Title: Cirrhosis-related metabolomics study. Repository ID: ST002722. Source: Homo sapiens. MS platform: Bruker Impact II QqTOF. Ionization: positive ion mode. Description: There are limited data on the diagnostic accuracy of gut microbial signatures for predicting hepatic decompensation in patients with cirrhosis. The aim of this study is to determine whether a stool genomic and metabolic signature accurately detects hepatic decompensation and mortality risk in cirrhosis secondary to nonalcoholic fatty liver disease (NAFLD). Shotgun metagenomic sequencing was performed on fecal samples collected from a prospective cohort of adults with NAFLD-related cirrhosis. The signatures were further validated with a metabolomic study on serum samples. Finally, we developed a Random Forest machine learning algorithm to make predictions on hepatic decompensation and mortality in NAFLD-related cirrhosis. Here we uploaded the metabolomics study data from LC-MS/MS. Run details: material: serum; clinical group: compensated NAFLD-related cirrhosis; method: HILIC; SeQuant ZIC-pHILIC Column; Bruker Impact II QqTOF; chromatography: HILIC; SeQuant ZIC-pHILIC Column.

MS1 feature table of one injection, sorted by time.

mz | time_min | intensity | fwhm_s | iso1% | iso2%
144.982 | 9.50 | 1.8e3 | 12 | - | -
160.097 | 9.50 | 1.5e3 | 9 | - | -
671.778 | 9.50 | 9.8e2 | 21 | 96 | -
247.129 | 9.50 | 8.2e2 | 12 | - | -
684.818 | 9.50 | 6.4e2 | 15 | - | -
370.404 | 9.55 | 2.5e3 | 9 | - | -
109.029 | 9.60 | 8.7e2 | 27 | - | -
86.060 | 9.65 | 7.2e2 | 24 | - | -
111.056 | 9.65 | 5.3e2 | 21 | - | -
136.049 | 9.71 | 2.4e3 | 12 | - | -
150.113 | 9.71 | 1.6e3 | 18 | - | -
300.278 | 9.71 | 1.1e3 | 36 | 63 | -
599.549 | 9.75 | 6.9e2 | 24 | - | -
263.062 | 9.75 | 5.1e2 | 12 | - | -
227.089 | 9.80 | 2.5e3 | 21 | - | -
219.027 | 9.80 | 7.9e2 | 21 | - | -
191.103 | 9.80 | 6.0e2 | 12 | - | -
97.028 | 9.85 | 2.4e3 | 9 | - | -
169.087 | 9.85 | 1.9e3 | 18 | - | -
744.318 | 9.85 | 1.5e3 | 15 | - | -
123.081 | 9.85 | 9.5e2 | 18 | - | -
294.155 | 9.85 | 7.7e2 | 15 | - | -
213.113 | 9.90 | 1.0e3 | 27 | - | -
768.849 | 9.90 | 9.4e2 | 18 | - | -
146.054 | 9.90 | 9.3e2 | 21 | - | -
106.087 | 9.95 | 7.4e2 | 21 | - | -
699.275 | 10.05 | 1.5e3 | 16 | 64 | -
173.093 | 10.05 | 1.3e3 | 18 | - | -
157.170 | 10.05 | 8.2e2 | 33 | - | -
708.287 | 10.05 | 7.9e2 | 16 | - | -
168.075 | 10.05 | 7.7e2 | 18 | - | -
655.281 | 10.10 | 2.3e3 | 13 | 75 | -
188.177 | 10.10 | 1.8e3 | 36 | - | -
151.048 | 10.10 | 1.3e3 | 13 | - | -
663.792 | 10.15 | 1.5e3 | 12 | 95 | -
814.856 | 10.15 | 5.2e2 | 10 | - | -
120.102 | 10.17 | 5.1e2 | 6 | - | -
461.189 | 10.20 | 8.3e2 | 10 | - | -
607.264 | 10.20 | 7.4e2 | 4 | - | -
129.067 | 10.26 | 2.0e3 | 10 | - | -
179.041 | 10.32 | 2.4e3 | 18 | - | -
791.572 | 10.32 | 2.2e3 | 15 | - | -
739.566 | 10.32 | 2.2e3 | 12 | - | -
444.057 | 10.32 | 1.9e3 | 18 | - | -
553.059 | 10.32 | 1.8e3 | 18 | - | -
503.050 | 10.32 | 1.6e3 | 15 | - | -
448.052 | 10.32 | 1.5e3 | 15 | - | -
873.072 | 10.32 | 1.3e3 | 18 | 70 | -
820.076 | 10.32 | 1.2e3 | 21 | - | -
147.022 | 10.32 | 1.2e3 | 33 | - | -
768.067 | 10.32 | 1.2e3 | 12 | 63 | -
767.066 | 10.32 | 1.2e3 | 15 | - | -
229.118 | 10.32 | 1.1e3 | 10 | - | -
606.563 | 10.32 | 1.1e3 | 12 | - | -
721.054 | 10.32 | 1.1e3 | 15 | - | -
737.573 | 10.32 | 1.0e3 | 15 | - | -
872.072 | 10.32 | 9.5e2 | 12 | - | -
181.038 | 10.32 | 9.0e2 | 12 | - | -
608.556 | 10.32 | 8.7e2 | 18 | - | -
578.563 | 10.32 | 8.5e2 | 15 | - | -
909.407 | 10.32 | 8.5e2 | 15 | - | -
282.122 | 10.32 | 8.4e2 | 9 | - | -
607.556 | 10.32 | 8.3e2 | 15 | - | -
817.076 | 10.32 | 8.0e2 | 18 | - | -
789.574 | 10.32 | 7.9e2 | 12 | - | -
71.037 | 10.32 | 7.5e2 | 21 | - | -
214.092 | 10.32 | 7.4e2 | 30 | - | -
336.053 | 10.32 | 7.2e2 | 15 | - | -
579.562 | 10.32 | 6.9e2 | 15 | - | -
871.077 | 10.32 | 6.7e2 | 15 | - | -
736.574 | 10.32 | 6.2e2 | 15 | - | -
713.565 | 10.32 | 6.2e2 | 12 | - | -
907.413 | 10.32 | 5.8e2 | 18 | - | -
714.564 | 10.32 | 5.7e2 | 12 | - | -
113.108 | 10.37 | 2.5e3 | 15 | - | -
148.005 | 10.37 | 2.4e3 | 9 | - | -
177.044 | 10.37 | 2.4e3 | 18 | - | -
554.058 | 10.37 | 2.3e3 | 18 | 40 | 40
611.054 | 10.37 | 1.9e3 | 15 | - | -
790.573 | 10.37 | 1.9e3 | 15 | - | -
707.075 | 10.37 | 1.7e3 | 18 | - | -
489.225 | 10.37 | 1.6e3 | 27 | 76 | -
93.066 | 10.37 | 1.6e3 | 12 | - | -
738.571 | 10.37 | 1.6e3 | 15 | - | -
821.070 | 10.37 | 1.5e3 | 18 | 64 | 67
666.055 | 10.37 | 1.5e3 | 21 | - | -
766.064 | 10.37 | 1.4e3 | 15 | - | -
819.075 | 10.37 | 1.4e3 | 15 | - | -
311.200 | 10.37 | 1.3e3 | 27 | - | -
447.053 | 10.37 | 1.1e3 | 18 | - | -
794.066 | 10.37 | 1.0e3 | 12 | - | -
495.062 | 10.37 | 1.0e3 | 15 | - | -
601.068 | 10.37 | 9.2e2 | 15 | - | -
765.069 | 10.37 | 8.8e2 | 15 | - | -
908.083 | 10.37 | 8.7e2 | 18 | - | -
908.742 | 10.37 | 8.6e2 | 15 | - | -
580.563 | 10.37 | 8.0e2 | 12 | - | -
764.074 | 10.37 | 7.6e2 | 9 | - | -
315.229 | 10.37 | 7.3e2 | 27 | - | -
285.047 | 10.37 | 7.2e2 | 15 | - | -
876.069 | 10.37 | 6.6e2 | 15 | - | -
793.075 | 10.37 | 6.5e2 | 15 | - | -
604.570 | 10.37 | 6.2e2 | 15 | - | -
128.071 | 10.37 | 6.1e2 | 24 | - | -
577.568 | 10.37 | 5.6e2 | 15 | - | -
820.400 | 10.37 | 5.3e2 | 15 | - | -
86.096 | 10.37 | 4.7e2 | 39 | - | -
128.018 | 10.42 | 2.3e3 | 12 | - | -
450.048 | 10.42 | 8.3e2 | 12 | - | -
730.070 | 10.42 | 8.3e2 | 15 | - | -
821.739 | 10.42 | 5.3e2 | 12 | - | -
641.066 | 10.42 | 4.8e2 | 12 | - | -
164.092 | 10.46 | 2.2e3 | 15 | - | -
115.087 | 10.51 | 2.2e3 | 18 | - | -
70.065 | 10.51 | 2.0e3 | 15 | - | -
133.098 | 10.51 | 1.4e3 | 15 | - | -
106.086 | 10.51 | 9.0e2 | 30 | - | -
114.056 | 10.56 | 1.7e3 | 12 | - | -
74.023 | 10.56 | 1.3e3 | 21 | - | -
158.093 | 10.56 | 8.9e2 | 12 | - | -
733.328 | 10.61 | 1.9e3 | 15 | 45 | -
170.042 | 10.61 | 1.7e3 | 9 | - | -
144.067 | 10.61 | 1.1e3 | 21 | - | -
150.015 | 10.61 | 6.5e2 | 14 | - | -
124.087 | 10.66 | 1.3e3 | 32 | - | -
171.095 | 10.66 | 1.2e3 | 17 | - | -
132.066 | 10.66 | 7.4e2 | 22 | - | -
489.893 | 10.66 | 7.3e2 | 12 | - | -
157.170 | 10.66 | 6.1e2 | 21 | - | -
574.298 | 10.71 | 1.2e3 | 13 | - | -
328.138 | 10.71 | 1.0e3 | 15 | - | -
276.143 | 10.76 | 2.1e3 | 19 | - | -
234.098 | 10.76 | 1.4e3 | 13 | - | -
263.086 | 10.79 | 1.9e3 | 11 | - | -
252.109 | 10.79 | 1.2e3 | 19 | - | -
275.136 | 10.82 | 5.3e2 | 13 | - | -
187.072 | 10.88 | 1.6e3 | 7 | - | -
191.067 | 10.88 | 1.2e3 | 8 | - | -
169.059 | 10.92 | 1.5e3 | 13 | - | -
176.067 | 10.93 | 1.6e3 | 8 | - | -
302.121 | 10.93 | 8.3e2 | 15 | - | -
331.111 | 10.96 | 1.0e3 | 17 | - | -
119.089 | 10.96 | 5.8e2 | 15 | - | -
125.072 | 10.96 | 6.3e2 | 8 | - | -
291.118 | 10.98 | 9.1e2 | 25 | - | -
159.051 | 10.99 | 8.9e2 | 36 | - | -
141.040 | 10.99 | 8.8e2 | 14 | - | -
171.097 | 10.99 | 6.9e2 | 7 | - | -
203.075 | 11.00 | 6.5e2 | 5 | - | -
247.210 | 11.02 | 3.7e2 | 7 | - | -
157.018 | 11.05 | 1.8e3 | 18 | - | -
161.067 | 11.05 | 3.8e2 | 7 | - | -
201.098 | 11.06 | 3.9e2 | 5 | - | -
252.107 | 11.07 | 7.6e2 | 13 | - | -
212.096 | 11.07 | 4.9e2 | 6 | - | -
270.065 | 11.09 | 6.2e2 | 6 | - | -
158.997 | 11.09 | 1.2e3 | 7 | - | -
262.037 | 11.10 | 1.2e3 | 8 | - | -
204.123 | 11.10 | 7.5e2 | 14 | - | -
288.075 | 11.10 | 7.1e2 | 12 | - | -
140.003 | 11.12 | 6.8e2 | 15 | - | -
120.066 | 11.12 | 5.7e2 | 11 | - | -
175.029 | 11.13 | 1.0e3 | 18 | - | -
212.096 | 11.16 | 5.9e2 | 9 | - | -
276.151 | 11.16 | 4.5e2 | 5 | - | -
169.058 | 11.16 | 5.4e2 | 5 | - | -
76.039 | 11.17 | 7.7e2 | 8 | - | -
133.062 | 11.18 | 1.7e3 | 10 | - | -
116.986 | 11.18 | 8.7e2 | 17 | - | -
171.096 | 11.18 | 7.2e2 | 8 | - | -
217.038 | 11.19 | 8.3e2 | 23 | - | -
148.061 | 11.19 | 5.6e2 | 4 | - | -
130.109 | 11.19 | 5.4e2 | 4 | - | -
125.071 | 11.19 | 5.2e2 | 17 | - | -
472.683 | 11.20 | 9.0e2 | 11 | - | -
473.185 | 11.22 | 5.0e2 | 3 | - | -
132.103 | 11.25 | 7.5e2 | 6 | - | -
177.008 | 11.26 | 7.9e2 | 28 | - | -
311.200 | 11.27 | 4.8e2 | 5 | - | -
220.081 | 11.29 | 5.1e2 | 5 | - | -
203.076 | 11.29 | 4.7e2 | 6 | - | -
331.112 | 11.30 | 6.5e2 | 4 | - | -
86.096 | 11.30 | 5.7e2 | 3 | - | -
180.088 | 11.31 | 4.6e2 | 7 | - | -
234.098 | 11.32 | 4.3e2 | 6 | - | -
132.103 | 11.38 | 1.3e3 | 4 | - | -
148.061 | 11.38 | 5.9e2 | 12 | - | -
188.177 | 11.40 | 6.2e2 | 8 | - | -
143.055 | 11.43 | 5.7e2 | 14 | - | -
86.096 | 11.43 | 5.8e2 | 3 | - | -
733.831 | 11.49 | 5.9e2 | 13 | - | -
212.096 | 11.49 | 5.6e2 | 14 | - | -
204.124 | 11.52 | 5.7e2 | 16 | - | -
159.051 | 11.53 | 6.2e2 | 12 | - | -
141.040 | 11.54 | 5.1e2 | 7 | - | -
177.008 | 11.55 | 8.3e2 | 6 | - | -
81.031 | 11.57 | 3.8e2 | 4 | - | -
171.097 | 11.60 | 8.0e2 | 22 | - | -
201.984 | 11.60 | 6.3e2 | 6 | - | -
370.074 | 11.61 | 9.8e2 | 11 | - | -
